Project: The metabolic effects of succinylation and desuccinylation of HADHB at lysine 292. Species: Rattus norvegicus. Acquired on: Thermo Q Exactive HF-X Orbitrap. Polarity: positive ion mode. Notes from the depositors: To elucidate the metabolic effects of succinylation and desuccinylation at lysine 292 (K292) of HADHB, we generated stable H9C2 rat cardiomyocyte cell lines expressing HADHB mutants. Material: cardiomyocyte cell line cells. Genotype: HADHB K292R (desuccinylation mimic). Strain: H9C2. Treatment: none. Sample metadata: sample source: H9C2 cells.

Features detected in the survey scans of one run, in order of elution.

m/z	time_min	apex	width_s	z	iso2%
207.059	0.78	1.3e6	5	-	-
160.034	0.79	8.3e6	4	-	-
129.052	0.79	5.7e6	12	-	-
241.024	0.79	5.4e6	3	-	-
330.073	0.79	5.1e6	3	-	-
354.778	0.79	4.9e6	13	-	-
170.033	0.79	3.7e6	3	-	-
352.055	0.79	3.7e6	3	-	-
159.027	0.79	3.5e6	13	-	-
226.045	0.79	3.0e6	3	-	-
255.000	0.79	2.7e6	3	-	-
227.944	0.79	2.6e6	16	-	-
150.059	0.79	2.5e6	4	-	-
331.919	0.79	2.1e6	6	-	-
241.068	0.79	1.2e6	5	-	-
162.050	0.81	8.8e6	4	-	-
294.842	0.81	8.1e6	14	-	-
174.014	0.81	6.3e6	4	-	-
176.066	0.81	5.6e6	4	-	-
86.097	0.81	3.7e6	4	-	-
132.987	0.81	2.6e6	4	-	-
342.820	0.81	1.9e6	13	-	-
224.903	0.82	9.6e6	10	-	-
536.743	0.82	9.3e6	8	-	-
476.789	0.82	8.9e6	8	-	-
538.740	0.82	6.9e6	11	-	-
444.875	0.82	6.8e6	6	-	-
183.110	0.82	6.1e6	4	-	-
422.823	0.82	5.7e6	9	-	-
173.078	0.82	5.4e6	8	-	-
618.750	0.82	5.3e6	5	-	-
534.748	0.82	5.1e6	9	-	-
93.141	0.82	3.9e6	5	-	-
584.834	0.82	3.6e6	4	-	-
378.843	0.82	3.5e6	4	-	-
298.836	0.82	3.4e6	13	-	-
494.756	0.82	3.1e6	6	-	-
710.616	0.82	3.1e6	11	-	-
214.025	0.82	2.9e6	5	-	-
592.705	0.82	2.9e6	9	-	-
170.061	0.82	2.4e6	5	-	-
364.846	0.82	2.3e6	4	-	-
153.034	0.82	2.1e6	4	-	-
615.135	0.82	1.4e6	9	-	-
202.970	0.83	8.4e6	4	-	-
502.830	0.83	7.3e6	5	-	-
480.781	0.83	7.1e6	8	-	-
560.788	0.83	6.7e6	5	-	-
408.959	0.83	6.6e6	4	-	-
594.700	0.83	6.5e6	13	-	-
351.003	0.83	6.1e6	4	-	-
386.917	0.83	6.0e6	4	-	-
500.835	0.83	5.9e6	5	-	-
466.920	0.83	5.8e6	4	-	-
224.952	0.83	5.8e6	7	-	-
328.936	0.83	5.5e6	5	-	-
318.887	0.83	5.3e6	5	-	-
596.694	0.83	5.2e6	13	-	-
654.662	0.83	5.2e6	5	-	-
364.867	0.83	4.8e6	7	-	-
262.924	0.83	4.6e6	8	-	-
620.746	0.83	4.5e6	4	-	-
326.874	0.83	4.4e6	7	-	-
433.004	0.83	4.3e6	2	-	-
434.803	0.83	4.2e6	7	-	-
376.846	0.83	4.2e6	7	-	-
79.990	0.83	4.2e6	10	-	-
558.793	0.83	4.1e6	7	-	-
524.878	0.83	3.8e6	4	-	-
328.953	0.83	3.8e6	4	-	-
284.972	0.83	3.7e6	3	-	-
676.701	0.83	3.7e6	6	-	-
362.849	0.83	3.5e6	5	-	-
490.961	0.83	3.5e6	3	-	-
794.613	0.83	3.4e6	4	-	-
306.889	0.83	3.4e6	7	-	-
504.823	0.83	3.3e6	4	-	-
526.876	0.83	3.3e6	4	-	-
299.008	0.83	3.3e6	4	-	-
274.964	0.83	3.0e6	6	-	-
320.884	0.83	2.9e6	4	-	-
582.834	0.83	2.9e6	4	-	-
642.789	0.83	2.9e6	5	-	-
306.906	0.83	2.9e6	10	-	-
616.752	0.83	2.8e6	4	-	-
560.706	0.83	2.8e6	3	-	-
180.922	0.83	2.6e6	8	-	-
716.582	0.83	2.5e6	10	-	-
552.711	0.83	2.5e6	4	-	-
468.916	0.83	2.3e6	3	-	-
830.519	0.83	2.3e6	9	-	-
634.720	0.83	1.9e6	3	-	-
558.709	0.83	1.9e6	4	-	-
852.570	0.83	1.9e6	5	-	-
542.701	0.83	1.7e6	7	-	-
150.977	0.83	1.5e6	3	-	-
183.975	0.84	8.3e6	11	-	-
123.972	0.84	7.8e6	14	-	-
178.925	0.84	5.8e6	7	-	-
304.827	0.84	4.8e6	10	-	-
